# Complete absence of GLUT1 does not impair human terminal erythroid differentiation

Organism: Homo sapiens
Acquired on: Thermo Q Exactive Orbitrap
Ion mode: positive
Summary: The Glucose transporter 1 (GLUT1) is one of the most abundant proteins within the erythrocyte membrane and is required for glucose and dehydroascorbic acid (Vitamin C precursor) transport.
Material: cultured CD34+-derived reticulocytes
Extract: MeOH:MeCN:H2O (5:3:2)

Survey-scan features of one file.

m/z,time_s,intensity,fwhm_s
160.972,3,1.1e4,5
135.081,3,7.9e3,5
153.959,5,9.4e3,6
122.060,5,8.4e3,6
269.284,6,1.0e4,5
172.170,7,8.2e3,8
123.964,7,8.7e3,6
117.091,7,8.2e3,4
115.964,8,1.6e5,2
555.176,8,9.7e3,22
201.008,8,9.4e3,7
429.088,8,8.7e3,5
480.157,9,8.9e3,5
115.087,9,8.5e3,8
160.972,9,1.2e4,8
146.081,9,9.8e3,8
307.212,9,7.7e3,3
88.113,10,9.9e3,11
74.069,10,8.8e3,7
294.862,10,8.4e3,3
83.050,10,1.1e4,12
156.975,10,9.9e3,8
86.506,10,9.2e3,8
110.105,10,7.7e3,7
85.089,11,9.6e3,4
112.040,11,8.0e3,8
151.148,11,1.1e4,23
195.138,11,8.6e3,6
105.520,12,9.7e3,13
183.138,13,9.3e3,19
115.039,13,8.3e3,10
217.959,13,1.1e4,17
313.273,13,9.2e3,6
135.081,13,8.6e3,8
168.919,13,8.6e3,6
207.985,13,8.3e3,10
97.029,14,8.6e3,4
186.185,14,8.3e3,9
149.953,14,1.6e4,15
122.060,14,8.7e3,9
197.001,14,7.9e3,4
114.948,14,7.7e3,4
115.964,15,1.6e5,17
113.035,15,9.3e3,5
79.055,15,8.7e3,21
79.520,15,1.2e4,7
71.530,16,1.2e4,22
556.172,16,7.9e3,10
294.863,16,7.9e3,8
91.058,17,9.5e3,16
119.086,17,8.6e3,15
130.017,17,8.5e3,8
101.012,17,1.0e4,8
117.091,18,8.7e3,4
121.029,18,8.2e3,10
70.515,18,7.9e3,3
684.202,18,1.1e4,9
198.001,18,9.4e3,7
111.117,19,8.9e3,17
97.010,19,1.4e4,18
160.972,19,1.0e4,8
187.960,19,1.0e4,3
103.051,20,1.1e4,18
156.975,20,9.8e3,7
760.220,20,8.8e3,13
86.506,20,8.6e3,6
85.089,20,8.4e3,7
213.148,20,1.1e4,9
181.122,20,7.9e3,8
221.154,20,7.4e3,7
162.967,21,1.1e4,24
88.113,21,1.0e4,11
123.964,21,9.5e3,17
151.024,22,1.0e4,25
83.050,22,1.0e4,13
313.273,22,9.6e3,10
82.946,22,7.2e3,5
147.076,22,1.0e4,19
289.201,22,8.5e3,8
405.009,23,9.9e3,12
102.971,23,8.4e3,5
114.948,23,8.4e3,5
113.035,23,8.1e3,7
160.972,23,1.1e4,10
91.058,23,1.1e4,12
91.051,23,8.0e3,3
172.170,24,8.6e3,8
269.247,25,7.6e3,2
103.039,25,7.5e3,7
88.933,25,9.6e3,17
131.970,25,9.4e3,5
269.211,25,8.6e3,15
186.185,25,8.5e3,5
165.091,26,8.0e3,10
79.520,27,9.3e3,7
129.053,27,8.3e3,10
115.087,27,8.1e3,2
135.081,28,8.7e3,2
139.050,28,7.6e3,5
429.088,28,8.8e3,11
